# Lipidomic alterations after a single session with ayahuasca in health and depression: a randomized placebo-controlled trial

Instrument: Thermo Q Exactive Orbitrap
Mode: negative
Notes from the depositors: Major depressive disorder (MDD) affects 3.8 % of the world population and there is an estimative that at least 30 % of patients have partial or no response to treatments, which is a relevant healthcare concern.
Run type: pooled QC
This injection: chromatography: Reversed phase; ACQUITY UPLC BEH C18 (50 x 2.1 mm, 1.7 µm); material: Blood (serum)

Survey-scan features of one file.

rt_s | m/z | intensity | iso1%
797 | 250.982 | 2.9e5 | -
797 | 551.344 | 2.7e5 | -
797 | 264.161 | 2.6e5 | -
797 | 225.038 | 2.5e5 | -
797 | 376.196 | 2.2e5 | -
797 | 937.897 | 2.1e5 | -
797 | 615.324 | 4.1e5 | -
797 | 358.946 | 3.6e5 | -
797 | 209.067 | 3.5e5 | -
797 | 286.003 | 3.4e5 | -
797 | 547.990 | 2.8e5 | -
797 | 385.043 | 2.4e5 | -
797 | 709.021 | 2.4e5 | -
797 | 216.920 | 2.4e5 | -
797 | 389.218 | 2.0e5 | -
797 | 459.260 | 1.9e5 | -
797 | 207.066 | 1.8e5 | -
798 | 492.962 | 3.6e5 | -
798 | 396.931 | 3.3e5 | -
798 | 656.967 | 3.2e5 | -
798 | 171.066 | 3.0e5 | -
798 | 318.037 | 3.0e5 | -
798 | 208.935 | 2.9e5 | -
798 | 197.082 | 2.5e5 | -
798 | 211.134 | 2.4e5 | -
798 | 785.008 | 2.3e5 | -
798 | 348.966 | 1.9e5 | -
798 | 210.932 | 1.6e5 | -
799 | 596.957 | 4.5e5 | -
799 | 199.061 | 3.5e5 | -
799 | 183.033 | 2.8e5 | -
799 | 314.928 | 2.5e5 | -
799 | 506.955 | 2.1e5 | -
799 | 399.238 | 2.0e5 | -
799 | 461.239 | 1.9e5 | -
799 | 209.004 | 4.5e5 | -
799 | 519.031 | 4.1e5 | -
799 | 122.061 | 2.5e5 | -
799 | 173.957 | 2.5e5 | -
799 | 550.921 | 1.8e5 | -
800 | 558.988 | 4.4e5 | -
800 | 424.952 | 3.6e5 | -
800 | 818.591 | 3.5e5 | -
800 | 389.076 | 3.3e5 | -
800 | 523.331 | 3.0e5 | -
800 | 352.978 | 2.2e5 | -
800 | 340.987 | 1.9e5 | -
800 | 576.944 | 1.9e5 | -
801 | 452.294 | 4.3e5 | -
801 | 560.988 | 3.8e5 | -
801 | 303.040 | 3.1e5 | -
801 | 613.002 | 3.0e5 | -
801 | 220.981 | 2.3e5 | -
801 | 127.996 | 2.0e5 | -
801 | 232.979 | 1.9e5 | -
801 | 146.969 | 1.9e5 | -
801 | 148.970 | 1.8e5 | -
801 | 592.921 | 1.7e5 | -
801 | 129.976 | 3.8e5 | -
801 | 196.952 | 2.7e5 | -
801 | 678.956 | 2.6e5 | -
801 | 367.996 | 2.6e5 | -
801 | 433.019 | 2.5e5 | -
801 | 868.607 | 1.5e5 | -
802 | 178.943 | 4.5e5 | -
802 | 260.946 | 2.8e5 | -
802 | 418.935 | 2.3e5 | -
803 | 342.949 | 4.4e5 | -
803 | 206.980 | 3.9e5 | -
803 | 416.974 | 3.6e5 | -
803 | 205.962 | 3.2e5 | -
803 | 256.946 | 2.5e5 | -
803 | 452.940 | 2.3e5 | -
803 | 516.984 | 1.9e5 | -
803 | 180.067 | 1.8e5 | -
804 | 516.935 | 4.3e5 | -
804 | 688.988 | 3.8e5 | -
804 | 194.082 | 3.4e5 | -
804 | 542.991 | 2.8e5 | -
804 | 346.001 | 2.7e5 | -
804 | 428.915 | 4.3e5 | -
804 | 510.967 | 4.3e5 | -
804 | 580.969 | 3.8e5 | -
804 | 437.027 | 3.0e5 | -
804 | 188.972 | 2.7e5 | -
804 | 500.938 | 2.7e5 | -
804 | 260.981 | 2.5e5 | -
804 | 750.910 | 2.5e5 | -
804 | 409.163 | 2.3e5 | -
804 | 336.932 | 1.9e5 | -
804 | 155.108 | 1.6e5 | -
804 | 582.941 | 1.5e5 | -
805 | 518.965 | 4.6e5 | -
805 | 682.972 | 4.6e5 | -
805 | 692.997 | 3.7e5 | -
805 | 141.011 | 3.7e5 | -
805 | 509.005 | 3.7e5 | -
805 | 336.967 | 3.6e5 | -
805 | 510.918 | 3.3e5 | -
805 | 569.950 | 3.2e5 | -
805 | 428.964 | 2.7e5 | -
805 | 270.975 | 2.6e5 | -
805 | 172.142 | 2.5e5 | -
805 | 553.972 | 1.7e5 | -
806 | 610.995 | 4.5e5 | -
806 | 462.969 | 3.9e5 | -
806 | 425.040 | 3.6e5 | -
806 | 623.975 | 2.8e5 | -
806 | 198.113 | 2.2e5 | -
806 | 657.957 | 2.1e5 | -
806 | 361.187 | 2.0e5 | -
806 | 666.916 | 1.9e5 | -
807 | 605.024 | 3.8e5 | -
807 | 498.966 | 3.7e5 | -
807 | 351.016 | 3.6e5 | -
807 | 738.960 | 3.3e5 | -
807 | 748.920 | 3.2e5 | -
807 | 385.002 | 3.2e5 | -
807 | 255.949 | 2.9e5 | -
807 | 636.975 | 2.9e5 | -
807 | 584.991 | 2.0e5 | -
807 | 576.947 | 1.9e5 | -
807 | 336.952 | 1.9e5 | -
807 | 758.958 | 1.8e5 | -
807 | 346.961 | 1.5e5 | -
807 | 536.974 | 4.3e5 | -
807 | 204.026 | 3.8e5 | -
807 | 361.989 | 3.6e5 | -
807 | 832.912 | 3.0e5 | -
807 | 763.012 | 2.4e5 | -
807 | 352.918 | 2.2e5 | -
807 | 371.207 | 1.8e5 | -
807 | 301.129 | 1.7e5 | -
808 | 221.999 | 4.1e5 | -
808 | 552.970 | 4.0e5 | -
808 | 732.942 | 4.0e5 | -
808 | 363.007 | 3.2e5 | -
808 | 502.988 | 3.1e5 | -
808 | 144.111 | 2.2e5 | -
808 | 375.238 | 1.8e5 | -
808 | 173.004 | 1.5e5 | -
809 | 189.007 | 3.4e5 | -
809 | 590.939 | 2.9e5 | -
809 | 475.255 | 2.8e5 | -
809 | 421.051 | 2.5e5 | -
809 | 583.029 | 2.3e5 | -
809 | 640.979 | 1.5e5 | -
809 | 472.969 | 4.5e5 | -
809 | 575.953 | 4.4e5 | -
809 | 327.145 | 2.7e5 | -
809 | 188.005 | 2.5e5 | -
809 | 535.956 | 2.0e5 | -
809 | 489.270 | 1.6e5 | -
809 | 296.065 | 1.4e5 | -
810 | 376.987 | 3.9e5 | -
810 | 157.035 | 3.7e5 | -
810 | 331.140 | 2.6e5 | -
810 | 451.043 | 1.5e5 | -
811 | 697.990 | 4.5e5 | -
811 | 756.996 | 4.2e5 | 50
811 | 229.108 | 1.8e5 | -
811 | 365.137 | 1.7e5 | -
811 | 213.077 | 1.6e5 | -
812 | 618.977 | 3.6e5 | -
812 | 219.999 | 3.9e5 | -
812 | 433.244 | 3.2e5 | -
812 | 389.182 | 2.4e5 | -
812 | 227.129 | 1.6e5 | -
812 | 159.015 | 1.4e5 | -
813 | 333.155 | 2.6e5 | -
813 | 363.202 | 2.5e5 | -
813 | 317.197 | 2.4e5 | -
813 | 552.266 | 2.2e5 | -
813 | 158.939 | 2.0e5 | -
813 | 417.249 | 1.7e5 | -
813 | 303.145 | 1.3e5 | -
813 | 139.076 | 1.3e5 | -
814 | 264.946 | 4.4e5 | -
814 | 433.208 | 2.1e5 | -
814 | 409.164 | 1.9e5 | -
814 | 433.281 | 1.1e5 | -
815 | 209.969 | 2.9e5 | -
815 | 415.234 | 2.9e5 | -
815 | 197.963 | 2.9e5 | -
815 | 503.286 | 2.8e5 | -
815 | 331.176 | 2.5e5 | -
815 | 403.197 | 2.5e5 | -
815 | 683.594 | 2.4e5 | -
815 | 243.124 | 2.3e5 | -
815 | 447.223 | 2.2e5 | -
815 | 459.260 | 2.1e5 | -
815 | 389.076 | 2.1e5 | -
815 | 403.233 | 2.1e5 | -
815 | 536.271 | 2.1e5 | -
815 | 477.271 | 2.0e5 | -
815 | 487.291 | 1.7e5 | -
815 | 389.218 | 1.7e5 | -
815 | 145.087 | 1.7e5 | -
815 | 575.343 | 1.4e5 | -
815 | 391.197 | 1.3e5 | -
815 | 435.260 | 1.2e5 | -
815 | 445.244 | 2.5e5 | -
815 | 419.229 | 2.0e5 | -
815 | 589.359 | 1.8e5 | -
815 | 936.981 | 1.3e5 | -
816 | 236.971 | 2.7e5 | -
816 | 461.239 | 2.4e5 | -
816 | 216.983 | 2.0e5 | -
816 | 139.007 | 1.6e5 | -
816 | 449.098 | 1.4e5 | -
816 | 419.265 | 1.4e5 | -
816 | 860.993 | 1.4e5 | -
817 | 531.317 | 1.8e5 | -
817 | 285.134 | 1.6e5 | -
818 | 494.224 | 2.4e5 | -
818 | 517.301 | 2.0e5 | -
818 | 779.994 | 1.6e5 | -
818 | 188.011 | 1.4e5 | -
818 | 379.988 | 1.1e5 | -
818 | 136.863 | 2.7e5 | -
818 | 415.197 | 2.0e5 | -
818 | 361.224 | 1.5e5 | -
818 | 431.265 | 1.5e5 | -
818 | 422.936 | 1.4e5 | -
818 | 333.192 | 1.4e5 | -
818 | 129.976 | 1.3e5 | -
818 | 467.205 | 1.0e5 | -
819 | 289.129 | 1.9e5 | -
819 | 216.974 | 1.4e5 | -
819 | 225.149 | 1.2e5 | -
820 | 125.900 | 3.0e5 | -
820 | 473.276 | 2.4e5 | -
820 | 718.977 | 1.1e5 | -
820 | 478.229 | 1.4e5 | -
820 | 213.077 | 1.3e5 | -
820 | 371.171 | 1.2e5 | -
820 | 509.251 | 1.1e5 | -
820 | 471.260 | 9.6e4 | -
820 | 345.192 | 8.1e4 | -
821 | 230.028 | 1.7e5 | -
821 | 315.181 | 1.3e5 | -
822 | 141.011 | 3.6e5 | -
822 | 141.012 | 2.5e5 | -
822 | 140.973 | 1.4e5 | -
822 | 127.897 | 1.3e5 | -
822 | 285.994 | 7.7e4 | -
823 | 141.062 | 1.7e5 | -
823 | 141.024 | 1.3e5 | -
823 | 298.156 | 1.1e5 | -
823 | 224.023 | 1.1e5 | -
823 | 682.971 | 8.2e4 | -
823 | 157.994 | 8.0e4 | -
823 | 247.014 | 2.5e5 | -
823 | 211.098 | 8.4e4 | -
824 | 174.002 | 3.5e5 | -
824 | 173.082 | 2.4e5 | -
824 | 171.027 | 2.0e5 | -
824 | 241.181 | 1.7e5 | -
824 | 198.113 | 1.0e5 | -
824 | 306.026 | 7.4e4 | -
825 | 434.920 | 2.7e5 | -
825 | 299.223 | 9.8e4 | -
825 | 214.988 | 8.5e4 | -
826 | 178.951 | 1.9e5 | -
826 | 516.922 | 1.6e5 | -
826 | 282.948 | 1.5e5 | -
826 | 440.937 | 1.2e5 | -
826 | 352.917 | 3.4e5 | -
826 | 358.934 | 3.2e5 | -
826 | 117.019 | 3.2e5 | -
826 | 178.963 | 3.0e5 | -
826 | 221.800 | 9.2e4 | -
826 | 294.179 | 8.4e4 | -
826 | 197.082 | 7.4e4 | -
826 | 256.946 | 7.2e4 | -
827 | 434.933 | 8.9e4 | -
829 | 217.019 | 1.5e5 | -
829 | 223.798 | 9.5e4 | -
829 | 141.062 | 8.7e4 | -
829 | 201.997 | 8.4e4 | -
830 | 148.970 | 2.7e5 | -
830 | 257.212 | 8.3e4 | -
832 | 297.280 | 8.9e4 | -
832 | 403.197 | 7.8e4 | -
